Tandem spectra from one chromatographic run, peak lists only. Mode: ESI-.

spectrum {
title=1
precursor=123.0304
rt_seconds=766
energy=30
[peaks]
60.934/3%  64.005/3%  65.997/6%  79.956/9%  94.980/8%  96.019/100%
}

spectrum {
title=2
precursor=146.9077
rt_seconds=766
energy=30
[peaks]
57.975/8%  61.987/100%  79.956/1%  80.964/2%  81.952/2%  104.025/1%  146.908/5%
}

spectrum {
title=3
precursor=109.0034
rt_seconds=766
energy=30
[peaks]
65.013/77%  66.009/53%  81.992/82%  109.003/100%
}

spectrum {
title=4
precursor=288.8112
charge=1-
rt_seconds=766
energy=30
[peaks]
80.079/2%  108.094/2%  112.936/100%  121.987/3%  144.909/4%  165.122/2%  183.168/3%  208.854/14%
}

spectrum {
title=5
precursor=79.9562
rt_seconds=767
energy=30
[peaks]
79.956/100%
}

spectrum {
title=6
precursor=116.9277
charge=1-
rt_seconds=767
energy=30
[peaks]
66.009/19%  90.009/4%  99.925/27%  100.925/2%  116.928/100%
}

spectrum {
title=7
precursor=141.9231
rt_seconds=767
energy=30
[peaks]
99.925/100%  100.925/6%  109.933/11%  141.923/6%
}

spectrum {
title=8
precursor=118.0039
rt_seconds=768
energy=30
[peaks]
66.009/100%  100.925/6%  101.923/1%  118.004/16%
}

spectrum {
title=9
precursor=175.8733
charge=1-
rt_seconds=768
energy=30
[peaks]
79.956/4%  80.964/2%  95.916/100%  96.915/1%  112.936/1%
}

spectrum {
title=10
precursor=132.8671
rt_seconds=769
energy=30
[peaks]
65.997/3%  68.995/76%  77.013/3%  90.009/14%  106.004/6%  106.040/4%  112.985/29%  115.003/4%
115.920/44%  116.920/5%  132.867/100%
}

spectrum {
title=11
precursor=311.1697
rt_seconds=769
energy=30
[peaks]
62.957/4%  79.956/19%  118.923/4%  143.900/6%  166.891/17%  183.012/18%  311.169/100%
}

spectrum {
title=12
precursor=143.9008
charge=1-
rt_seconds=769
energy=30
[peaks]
79.956/100%  80.964/4%  80.995/2%  143.901/5%
}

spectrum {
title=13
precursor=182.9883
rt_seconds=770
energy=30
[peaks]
68.995/57%  112.985/100%
}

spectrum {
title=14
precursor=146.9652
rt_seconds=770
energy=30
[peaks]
57.974/10%  61.987/100%  80.964/2%
}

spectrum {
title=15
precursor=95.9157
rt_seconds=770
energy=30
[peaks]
79.956/5%  95.916/100%
}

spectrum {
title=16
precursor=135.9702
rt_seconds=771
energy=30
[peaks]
65.013/3%  66.009/3%  80.964/3%  87.999/3%  93.020/3%  109.941/100%  135.970/17%
}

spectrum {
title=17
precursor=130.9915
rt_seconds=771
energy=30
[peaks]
61.987/100%  68.997/1%  85.065/1%  90.009/1%  130.992/2%
}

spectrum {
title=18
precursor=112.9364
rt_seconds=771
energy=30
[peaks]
68.995/100%  79.956/3%  95.951/9%  112.936/3%
}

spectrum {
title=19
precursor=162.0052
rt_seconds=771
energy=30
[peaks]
61.987/13%  66.009/44%  79.956/2%  115.920/100%  116.920/6%  118.015/69%  118.992/7%  125.899/2%
127.897/2%  135.945/2%
}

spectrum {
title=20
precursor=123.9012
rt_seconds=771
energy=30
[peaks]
65.997/8%  79.956/6%  86.108/3%  94.980/7%  96.019/35%  96.959/23%  123.901/100%
}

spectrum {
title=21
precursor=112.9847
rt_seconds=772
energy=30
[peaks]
68.995/100%  79.956/2%  95.951/8%  112.985/3%
}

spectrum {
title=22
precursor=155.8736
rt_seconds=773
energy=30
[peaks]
52.044/3%  57.974/100%  65.989/3%  66.008/8%  77.006/30%  79.956/3%  80.964/41%  85.003/43%
93.000/6%  96.959/6%  100.858/3%  108.990/8%  112.936/3%  113.925/13%  155.874/87%
}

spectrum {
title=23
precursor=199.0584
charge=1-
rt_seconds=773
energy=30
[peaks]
57.974/2%  61.987/100%  118.004/4%  165.200/2%
}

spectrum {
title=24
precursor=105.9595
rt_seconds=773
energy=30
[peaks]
65.013/10%  74.894/2%  101.988/2%  105.960/100%
}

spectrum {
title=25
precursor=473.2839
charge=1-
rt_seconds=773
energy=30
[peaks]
79.956/9%  135.945/12%  295.070/9%  473.285/100%
}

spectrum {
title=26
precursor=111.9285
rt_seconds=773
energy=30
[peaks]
63.961/19%  68.995/100%  79.956/77%  95.951/12%  111.929/18%
}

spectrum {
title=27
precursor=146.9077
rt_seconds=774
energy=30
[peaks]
57.975/8%  61.987/100%  79.956/1%  80.964/3%  81.952/2%  82.960/1%  146.908/6%
}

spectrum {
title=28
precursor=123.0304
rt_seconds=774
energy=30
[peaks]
57.975/4%  65.997/8%  79.956/11%  94.980/6%  96.019/100%
}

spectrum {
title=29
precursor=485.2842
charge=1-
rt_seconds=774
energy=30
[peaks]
53.928/4%  70.991/4%  79.956/24%  87.954/5%  143.901/6%  199.084/5%  232.227/6%  397.902/6%
432.099/8%  443.295/6%  485.285/100%
}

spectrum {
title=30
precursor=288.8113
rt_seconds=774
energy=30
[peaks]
56.026/2%  58.967/2%  79.957/3%  112.936/100%  143.903/3%  162.074/3%  168.122/3%  208.853/16%
}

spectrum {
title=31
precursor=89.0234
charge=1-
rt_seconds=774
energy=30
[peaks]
57.519/5%  65.461/4%  71.853/5%  72.183/5%  89.023/100%
}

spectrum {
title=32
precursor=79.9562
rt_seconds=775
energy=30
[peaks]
79.956/100%
}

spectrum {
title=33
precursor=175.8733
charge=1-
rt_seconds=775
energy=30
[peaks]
79.956/3%  80.964/2%  95.916/100%  96.915/1%  175.874/1%
}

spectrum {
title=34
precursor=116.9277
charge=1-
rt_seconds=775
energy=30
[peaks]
66.009/19%  90.008/4%  99.925/25%  100.925/3%  116.928/100%
}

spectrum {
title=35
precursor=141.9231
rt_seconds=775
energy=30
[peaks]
99.925/100%  100.925/7%  109.933/11%  115.934/1%  141.923/8%
}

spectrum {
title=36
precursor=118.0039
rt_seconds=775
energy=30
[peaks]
66.009/100%  67.012/1%  100.925/6%  101.923/1%  118.004/16%
}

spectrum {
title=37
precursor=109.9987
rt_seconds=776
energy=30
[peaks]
65.997/2%  66.009/2%  99.925/2%  100.896/2%  109.999/100%
}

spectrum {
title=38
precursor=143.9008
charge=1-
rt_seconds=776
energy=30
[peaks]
79.956/100%  80.964/3%  80.995/2%  143.901/3%
}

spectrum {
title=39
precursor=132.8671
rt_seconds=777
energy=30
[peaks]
58.065/2%  61.987/4%  62.995/2%  65.997/3%  68.994/71%  70.091/2%  77.013/5%  79.956/4%
90.009/10%  105.019/2%  106.004/5%  112.985/16%  115.920/46%  132.867/100%
}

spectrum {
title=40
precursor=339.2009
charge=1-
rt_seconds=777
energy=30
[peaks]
83.960/4%  183.012/30%  229.281/5%  339.202/100%
}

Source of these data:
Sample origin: Homo sapiens
Acquired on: Thermo Q Exactive Orbitrap
Time: 24 h
Material: cultured cells
Method: negative mode, reversed phase
Treatment: normoxia (control)
Strain: 5637 bladder cancer cell line
This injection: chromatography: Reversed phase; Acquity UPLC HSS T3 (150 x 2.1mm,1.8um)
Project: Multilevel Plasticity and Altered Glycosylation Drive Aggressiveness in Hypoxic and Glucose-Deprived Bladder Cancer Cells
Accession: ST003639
